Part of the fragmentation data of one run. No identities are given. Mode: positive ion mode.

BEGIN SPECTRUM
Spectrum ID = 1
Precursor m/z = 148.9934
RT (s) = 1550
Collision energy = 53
# m/z (Th)	Abund
51.104	68
70.849	83
83.929	100
132.017	94
END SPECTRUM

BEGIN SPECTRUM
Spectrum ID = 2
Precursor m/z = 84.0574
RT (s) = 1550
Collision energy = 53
# m/z (Th)	Abund
52.033	57
56.050	100
END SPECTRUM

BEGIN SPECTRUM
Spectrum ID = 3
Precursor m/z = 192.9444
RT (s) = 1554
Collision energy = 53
# m/z (Th)	Abund
50.578	40
56.979	36
73.863	43
74.541	40
92.001	93
152.065	100
END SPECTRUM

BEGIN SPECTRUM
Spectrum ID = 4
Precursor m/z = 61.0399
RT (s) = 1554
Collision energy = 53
# m/z (Th)	Abund
53.535	18
55.000	14
61.040	100
END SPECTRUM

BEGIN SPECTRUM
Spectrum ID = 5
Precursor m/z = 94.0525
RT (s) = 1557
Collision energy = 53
# m/z (Th)	Abund
51.465	51
52.019	100
END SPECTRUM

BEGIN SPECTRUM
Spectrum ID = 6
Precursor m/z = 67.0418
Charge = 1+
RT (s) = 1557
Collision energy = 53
# m/z (Th)	Abund
59.518	100
60.600	100
END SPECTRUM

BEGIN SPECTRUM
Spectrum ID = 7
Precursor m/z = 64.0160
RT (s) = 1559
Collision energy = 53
# m/z (Th)	Abund
64.018	100
64.324	49
END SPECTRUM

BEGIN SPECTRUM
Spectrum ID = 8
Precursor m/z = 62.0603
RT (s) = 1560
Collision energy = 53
# m/z (Th)	Abund
55.243	14
56.577	11
56.950	12
57.722	10
59.173	13
62.060	100
END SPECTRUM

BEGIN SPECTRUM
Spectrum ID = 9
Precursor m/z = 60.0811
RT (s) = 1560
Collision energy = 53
# m/z (Th)	Abund
60.045	6
60.056	2
60.081	100
END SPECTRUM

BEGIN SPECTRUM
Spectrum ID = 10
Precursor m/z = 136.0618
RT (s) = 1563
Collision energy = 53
# m/z (Th)	Abund
67.029	7
70.050	3
92.025	8
119.035	29
136.062	100
END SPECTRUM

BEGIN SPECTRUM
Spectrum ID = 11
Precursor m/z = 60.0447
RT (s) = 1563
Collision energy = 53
# m/z (Th)	Abund
60.045	5
60.056	2
60.081	100
END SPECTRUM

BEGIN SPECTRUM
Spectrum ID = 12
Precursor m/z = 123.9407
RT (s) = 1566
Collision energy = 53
# m/z (Th)	Abund
53.061	38
77.091	100
80.050	49
END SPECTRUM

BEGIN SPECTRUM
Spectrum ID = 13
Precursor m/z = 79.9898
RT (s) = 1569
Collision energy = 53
# m/z (Th)	Abund
53.088	87
65.533	100
END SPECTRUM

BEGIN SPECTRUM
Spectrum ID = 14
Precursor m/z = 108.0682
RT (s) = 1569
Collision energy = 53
# m/z (Th)	Abund
63.000	100
72.080	47
92.004	33
92.094	35
END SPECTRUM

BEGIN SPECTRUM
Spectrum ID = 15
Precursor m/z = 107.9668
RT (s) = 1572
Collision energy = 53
# m/z (Th)	Abund
63.000	100
67.042	21
72.081	26
84.963	20
END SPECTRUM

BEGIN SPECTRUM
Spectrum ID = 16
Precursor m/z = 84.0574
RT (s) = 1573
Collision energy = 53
# m/z (Th)	Abund
56.050	100
79.681	48
END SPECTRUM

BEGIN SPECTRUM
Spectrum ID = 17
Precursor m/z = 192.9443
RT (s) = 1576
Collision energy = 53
# m/z (Th)	Abund
81.879	45
92.003	60
152.066	100
165.846	43
END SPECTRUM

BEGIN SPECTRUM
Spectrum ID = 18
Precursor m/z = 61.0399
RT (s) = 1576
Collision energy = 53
# m/z (Th)	Abund
55.162	10
61.040	100
END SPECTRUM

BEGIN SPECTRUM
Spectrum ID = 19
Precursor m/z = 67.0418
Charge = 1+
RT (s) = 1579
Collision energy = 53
# m/z (Th)	Abund
50.001	87
55.072	100
END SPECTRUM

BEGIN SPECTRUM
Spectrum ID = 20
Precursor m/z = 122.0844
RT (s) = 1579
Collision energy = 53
# m/z (Th)	Abund
75.076	100
80.948	17
105.070	75
122.084	22
END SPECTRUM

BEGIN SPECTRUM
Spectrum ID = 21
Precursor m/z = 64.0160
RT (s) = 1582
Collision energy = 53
# m/z (Th)	Abund
53.538	53
54.810	53
64.018	100
END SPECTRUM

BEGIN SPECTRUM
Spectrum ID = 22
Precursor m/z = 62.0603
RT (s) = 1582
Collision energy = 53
# m/z (Th)	Abund
56.200	11
62.060	100
END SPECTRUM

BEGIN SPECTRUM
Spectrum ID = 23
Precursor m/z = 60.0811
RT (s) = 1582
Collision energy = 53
# m/z (Th)	Abund
60.045	6
60.056	2
60.081	100
END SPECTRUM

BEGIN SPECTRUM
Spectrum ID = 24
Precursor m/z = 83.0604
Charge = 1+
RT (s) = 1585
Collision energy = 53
# m/z (Th)	Abund
64.144	46
83.060	100
END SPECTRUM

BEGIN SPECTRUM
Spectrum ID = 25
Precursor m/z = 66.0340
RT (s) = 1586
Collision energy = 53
# m/z (Th)	Abund
65.373	3
66.034	100
END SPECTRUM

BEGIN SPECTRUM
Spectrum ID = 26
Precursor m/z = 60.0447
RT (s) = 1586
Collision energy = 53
# m/z (Th)	Abund
60.045	6
60.056	2
60.081	100
END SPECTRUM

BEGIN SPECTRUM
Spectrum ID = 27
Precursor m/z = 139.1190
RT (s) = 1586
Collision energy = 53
# m/z (Th)	Abund
92.110	100
112.854	42
121.040	85
END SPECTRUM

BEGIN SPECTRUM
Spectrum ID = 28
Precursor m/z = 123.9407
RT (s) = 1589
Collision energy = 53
# m/z (Th)	Abund
77.091	100
84.940	27
END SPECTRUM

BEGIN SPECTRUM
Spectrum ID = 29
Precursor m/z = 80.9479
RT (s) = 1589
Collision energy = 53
# m/z (Th)	Abund
53.998	40
54.034	100
END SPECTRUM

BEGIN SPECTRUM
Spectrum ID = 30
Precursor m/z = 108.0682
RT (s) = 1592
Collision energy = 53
# m/z (Th)	Abund
54.908	20
63.000	100
63.003	22
67.082	22
92.001	28
END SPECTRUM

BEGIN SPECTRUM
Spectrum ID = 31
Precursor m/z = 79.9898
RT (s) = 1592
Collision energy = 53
# m/z (Th)	Abund
53.694	79
68.328	100
END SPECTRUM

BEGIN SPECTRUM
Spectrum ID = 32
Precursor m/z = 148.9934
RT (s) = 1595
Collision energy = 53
# m/z (Th)	Abund
74.942	87
91.032	89
92.002	100
122.069	99
END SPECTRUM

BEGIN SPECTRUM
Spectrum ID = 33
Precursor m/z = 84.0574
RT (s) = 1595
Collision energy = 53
# m/z (Th)	Abund
56.050	100
68.011	43
78.976	54
END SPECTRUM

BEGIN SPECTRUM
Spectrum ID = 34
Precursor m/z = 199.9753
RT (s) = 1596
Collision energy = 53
# m/z (Th)	Abund
64.066	34
92.003	100
110.031	38
126.066	43
END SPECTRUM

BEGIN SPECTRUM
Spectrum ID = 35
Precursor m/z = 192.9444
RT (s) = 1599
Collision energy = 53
# m/z (Th)	Abund
59.063	49
86.727	72
90.701	58
99.431	66
112.462	56
112.735	62
121.093	56
141.270	64
150.793	65
152.065	100
154.680	61
END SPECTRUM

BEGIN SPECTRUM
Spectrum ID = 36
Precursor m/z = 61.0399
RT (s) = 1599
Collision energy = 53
# m/z (Th)	Abund
55.587	16
57.956	13
61.040	100
END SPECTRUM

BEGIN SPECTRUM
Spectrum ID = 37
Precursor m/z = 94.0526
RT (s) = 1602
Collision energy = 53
# m/z (Th)	Abund
52.019	100
52.770	36
58.739	37
63.551	38
65.200	38
84.514	44
86.645	41
94.052	55
END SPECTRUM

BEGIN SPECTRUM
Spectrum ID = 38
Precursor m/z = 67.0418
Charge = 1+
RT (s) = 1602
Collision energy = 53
# m/z (Th)	Abund
50.368	81
52.935	89
55.518	82
60.673	100
END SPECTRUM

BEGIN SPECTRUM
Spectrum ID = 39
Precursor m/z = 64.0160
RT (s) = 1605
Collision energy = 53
# m/z (Th)	Abund
56.125	29
64.018	100
END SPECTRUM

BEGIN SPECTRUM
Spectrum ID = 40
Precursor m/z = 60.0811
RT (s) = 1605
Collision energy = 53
# m/z (Th)	Abund
60.045	6
60.056	1
60.081	100
END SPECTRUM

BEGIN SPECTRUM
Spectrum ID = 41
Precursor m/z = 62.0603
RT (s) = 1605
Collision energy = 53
# m/z (Th)	Abund
62.060	100
END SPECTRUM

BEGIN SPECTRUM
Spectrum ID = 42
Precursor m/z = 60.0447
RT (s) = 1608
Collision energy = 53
# m/z (Th)	Abund
60.045	6
60.056	1
60.081	100
END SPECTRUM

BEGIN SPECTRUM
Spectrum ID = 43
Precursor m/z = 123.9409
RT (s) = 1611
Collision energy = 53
# m/z (Th)	Abund
77.091	100
END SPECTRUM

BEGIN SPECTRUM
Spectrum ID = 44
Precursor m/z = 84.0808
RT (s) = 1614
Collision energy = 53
# m/z (Th)	Abund
56.050	21
84.081	100
END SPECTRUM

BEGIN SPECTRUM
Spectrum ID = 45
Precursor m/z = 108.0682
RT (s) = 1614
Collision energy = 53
# m/z (Th)	Abund
63.000	100
67.042	24
72.081	45
END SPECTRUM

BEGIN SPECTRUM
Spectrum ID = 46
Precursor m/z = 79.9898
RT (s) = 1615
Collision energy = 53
# m/z (Th)	Abund
51.483	85
54.183	93
59.449	100
END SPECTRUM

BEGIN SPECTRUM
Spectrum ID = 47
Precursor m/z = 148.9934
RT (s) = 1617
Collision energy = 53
# m/z (Th)	Abund
51.278	47
52.552	49
54.686	59
55.251	59
59.948	57
84.741	58
86.695	63
107.967	100
113.299	68
127.386	78
139.804	60
141.613	65
146.757	65
END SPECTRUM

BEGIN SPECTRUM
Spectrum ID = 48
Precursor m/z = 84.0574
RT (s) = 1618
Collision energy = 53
# m/z (Th)	Abund
56.050	100
75.050	54
END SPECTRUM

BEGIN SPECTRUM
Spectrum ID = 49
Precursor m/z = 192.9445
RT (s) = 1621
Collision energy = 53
# m/z (Th)	Abund
50.926	80
51.460	68
59.497	82
72.455	97
109.097	100
138.484	88
178.210	87
END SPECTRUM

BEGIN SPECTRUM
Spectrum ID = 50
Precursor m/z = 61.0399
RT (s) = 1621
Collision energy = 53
# m/z (Th)	Abund
52.680	12
61.040	100
END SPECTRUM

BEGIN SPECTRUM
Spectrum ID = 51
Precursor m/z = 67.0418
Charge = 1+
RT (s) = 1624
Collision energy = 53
# m/z (Th)	Abund
66.034	63
66.223	9
67.029	100
END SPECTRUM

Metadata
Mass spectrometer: Thermo Q Exactive Orbitrap
Study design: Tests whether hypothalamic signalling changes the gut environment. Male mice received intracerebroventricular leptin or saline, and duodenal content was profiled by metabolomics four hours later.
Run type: pooled QC
This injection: sample source: Quality Control; material: Duodenum; chromatography: HILIC; Merck SeQuant ZIC-HILIC (150 x 2.1 mm, 5 µm); treatment group: Quality Control
Study: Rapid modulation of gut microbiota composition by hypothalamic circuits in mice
